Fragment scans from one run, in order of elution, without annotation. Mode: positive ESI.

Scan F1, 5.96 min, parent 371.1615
mz:
171.1138 173.0621 177.1293 178.8959 242.1416 250.9825 259.1650 268.0612 268.2728 282.0707 285.0605 291.3111 311.1322 311.1638 323.2951 325.3145 325.9675 331.2184 332.7943 339.3365 346.2050 347.2157 348.2101 354.3464 369.2531 369.3105 369.3563 371.1577
Int.:
17 29 34 31 20 21 27 34 27 25 30 36 33 19 25 29 28 25 35 33 21 21 25 29 25 26 45 100

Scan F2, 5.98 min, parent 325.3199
mz:
83.0871 85.0981 95.0924 97.0666 97.1061 111.1178 140.0450 144.9912 194.9960 195.0793 210.1465 212.0907 216.1052 217.9417 231.0475 241.2206 253.0783 258.1929 266.2144 267.1927 269.1495 278.8510 284.2621 295.1924 308.2895 323.1879 323.3044 325.3193
Int.:
13 9 12 13 18 8 14 12 14 6 10 11 13 13 11 8 5 12 13 9 6 9 8 11 10 10 15 100

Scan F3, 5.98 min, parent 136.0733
mz:
95.1079 118.0616 121.0507 136.0736
Int.:
36 15 40 100

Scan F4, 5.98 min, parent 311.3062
mz:
113.1304 116.9861 127.1297 170.1944 274.9043 275.9206 281.2866 292.1057 293.2860 295.2232 295.2983 299.0925 309.2834
Int.:
65 100 82 70 25 8 55 73 62 65 92 57 68

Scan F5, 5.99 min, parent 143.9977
mz:
84.0431 84.9589 103.0541 121.9668 122.0187 126.0002 127.0782 131.9563 143.9958
Int.:
21 75 69 34 78 53 41 39 100

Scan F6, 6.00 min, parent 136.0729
mz:
113.0371 126.1092 136.0717
Int.:
15 1 100

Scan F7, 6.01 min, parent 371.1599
mz:
83.0253 86.0948 129.0510 160.1280 172.1004 201.0440 222.1437 225.1646 229.1198 238.0959 253.2769 262.0658 264.0328 282.8953 283.2700 299.1880 308.2100 320.1063 328.0555 328.1959 331.2248 337.2768 341.7057 351.3279 362.1727 367.9048 369.3400 371.1608
Int.:
75 44 48 51 67 57 57 54 46 42 55 52 54 48 46 66 46 55 52 79 42 51 45 66 43 68 57 100

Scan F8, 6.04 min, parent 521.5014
mz:
132.9859 226.9466 254.1007 255.9804 260.9731 262.9296 283.0598 289.1127 350.9337 377.9530 399.1530 407.3294 414.9607 419.1712 426.9244 432.1989 441.1103 454.6627 462.0648 462.2015 463.1638 473.0875 498.4837 498.9898 503.1465 503.2090 504.3022 507.4951
Int.:
29 27 47 27 27 26 26 28 30 22 27 31 42 28 29 35 23 45 38 30 26 31 100 42 30 38 34 44

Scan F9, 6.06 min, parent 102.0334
mz:
79.0188 88.0233 89.0254 96.9924 97.0280 100.0339
Int.:
15 100 15 10 50 31

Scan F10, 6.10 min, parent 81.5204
mz:
79.0122 79.1074
Int.:
100 71

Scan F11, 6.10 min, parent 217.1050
mz:
95.0848 152.9797 153.1642 157.0292 158.0798 158.1048 164.0954 200.1945 204.0159 207.0629 207.1373 217.1054
Int.:
12 51 31 39 39 53 38 32 13 47 14 100

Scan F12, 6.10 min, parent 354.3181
mz:
75.0270 97.9955 111.1138 113.0820 136.9265 139.1503 164.9241 167.1016 171.0153 198.2218 206.1113 230.1422 240.0850 251.0176 279.1472 286.9035 311.2065 316.9073 329.3330 331.2191 331.3130 332.1895 332.3091 335.2804 342.9138 349.3053 352.3402 354.3146
Int.:
58 45 47 59 43 48 34 42 38 49 40 42 61 39 56 55 47 44 50 50 65 34 35 64 42 50 42 100

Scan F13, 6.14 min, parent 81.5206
mz:
79.0160
Int.:
100

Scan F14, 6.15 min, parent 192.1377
mz:
91.0530 119.0473 126.9772 132.0040 148.0860 151.1893 151.9408 165.9926 167.9657 167.9837 169.9893 170.9758 179.9796 186.0093 192.1357
Int.:
20 48 28 28 29 3 35 36 23 42 47 21 47 30 100

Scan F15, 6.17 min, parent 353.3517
mz:
80.9499 113.1284 129.0764 172.0933 185.0295 185.1512 197.9698 199.1830 209.1392 221.1648 223.2037 239.0242 240.0027 241.7430 248.8988 267.9997 269.2607 270.8911 284.1552 286.9740 295.1313 312.3753 313.1841 331.3024 332.3102 338.3378 339.1612 353.3564
Int.:
42 37 58 48 39 52 57 55 45 62 47 43 43 41 44 42 49 58 54 43 42 42 45 82 48 52 37 100

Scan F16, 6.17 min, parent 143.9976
mz:
83.0202 84.9608 97.9895 98.9938 101.9773 102.9695 103.9528 121.9663 125.9850 131.9619
Int.:
57 75 61 67 65 64 59 100 71 53

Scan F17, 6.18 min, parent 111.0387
mz:
87.0024 88.0217 89.0965 90.0071 96.0098 97.0099 99.0136 100.0291 101.0098 107.0193
Int.:
73 91 14 89 33 67 100 83 53 66

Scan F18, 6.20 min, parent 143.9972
mz:
83.0180 84.9567 86.1004 101.0687 103.0478 104.0107 110.0158 121.9687 125.9875 131.9599 141.9877 143.9950
Int.:
32 21 59 55 35 56 60 26 47 100 50 79

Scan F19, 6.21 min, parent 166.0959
mz:
84.0462 84.9575 106.0213 124.0856 125.0749 125.0905 126.8735 143.9988 150.0589 150.0783 166.0972
Int.:
30 34 6 72 59 41 3 71 31 27 100

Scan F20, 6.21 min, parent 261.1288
mz:
148.0757 161.9819 165.1604 174.2059 180.1842 184.0963 201.1026 216.9611 220.8823 230.1554 239.0194 261.1284
Int.:
20 10 14 2 15 7 14 17 11 22 21 100

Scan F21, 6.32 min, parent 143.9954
mz:
84.9625 97.9850 102.0068 116.9748 120.9779 121.9647
Int.:
100 29 26 41 23 42

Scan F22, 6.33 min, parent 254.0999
mz:
118.0030 119.8916 121.1029 139.1168 149.1305 170.1680 171.1368 172.0952 177.1103 185.1262 194.0887 195.1677 199.1710 212.9190 213.0061 214.1206 237.2224 238.1205 239.1494 254.0963
Int.:
34 21 23 40 27 20 27 100 34 29 31 27 25 23 34 61 21 17 29 72

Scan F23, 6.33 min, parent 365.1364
mz:
101.0554 111.1133 117.0890 121.0941 143.0344 158.9928 167.0391 172.0979 182.1813 200.9539 215.9848 241.1088 254.0987 258.9212 261.9275 264.8864 302.1598 305.1982 307.1220 307.9623 325.8302 331.1561 333.3232 348.3456 353.2311 363.2671 363.3315 365.1330
Int.:
35 25 28 24 27 24 22 29 27 21 30 22 35 37 36 23 33 35 25 29 21 28 23 43 21 24 26 100

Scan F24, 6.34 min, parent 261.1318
mz:
82.9456 135.0156 139.9858 174.0832 176.0561 181.9747 198.8821 199.1626 201.1230 203.0364 206.8989 206.9304 220.8743 226.1711 227.1589 232.1331 239.8817 240.9915 261.1317
Int.:
52 4 23 42 31 17 12 36 40 37 26 58 26 82 12 30 34 4 100

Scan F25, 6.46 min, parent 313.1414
mz:
90.9715 91.0559 117.0698 125.1289 135.1151 138.1385 149.0238 161.1008 172.0954 173.0984 177.0099 212.8497 235.0047 240.1253 254.0879 269.9651 272.0664 273.1333 290.0294 290.9884 294.2022 297.2929 298.2194 311.3112
Int.:
20 53 44 57 50 35 30 24 29 50 38 33 30 27 34 5 40 32 51 31 8 30 15 100

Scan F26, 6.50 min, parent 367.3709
mz:
97.1003 109.1009 183.1526 187.1456 196.0756 210.1821 225.2228 226.0232 233.0808 238.2234 240.9006 249.1130 254.0975 279.1080 293.2737 307.9610 308.2227 313.1991 326.0156 327.2007 333.3146 346.1289 350.3399 352.3236 359.2527 360.9278 361.2073 367.3677
Int.:
14 18 19 22 19 23 17 18 14 16 16 25 21 17 24 13 18 21 30 18 13 18 16 13 14 27 16 100

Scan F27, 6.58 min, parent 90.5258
mz:
79.0350 88.0238 88.5945 88.6076
Int.:
55 100 30 18

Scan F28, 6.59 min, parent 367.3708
mz:
83.1074 105.0766 134.0916 151.1485 175.0010 175.1089 178.1714 227.1214 244.1173 254.1001 281.0676 291.2613 293.2701 308.2505 316.0837 324.3375 324.9752 342.9181 343.0102 345.2120 351.3489 365.1476 365.3528 367.3716
Int.:
56 57 49 37 30 27 32 24 28 35 24 50 41 43 41 17 28 43 54 58 33 35 27 100

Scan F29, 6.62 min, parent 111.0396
mz:
86.9444 87.0039 88.0216 94.0315 97.0074 98.0096 99.0140
Int.:
64 100 72 25 89 82 97

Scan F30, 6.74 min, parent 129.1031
mz:
111.0579 129.1053
Int.:
35 100

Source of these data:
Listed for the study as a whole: Homo sapiens, environmental samples
Instrument: maXis
Preparation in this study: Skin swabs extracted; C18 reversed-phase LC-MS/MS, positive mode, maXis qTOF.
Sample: method: C18 reversed-phase, positive mode, maXis; material: hand wipe
Project: Skin of the Hadza - C18-LC-MS/MS Positive Polarity
Tags: food, honey, plants, environment
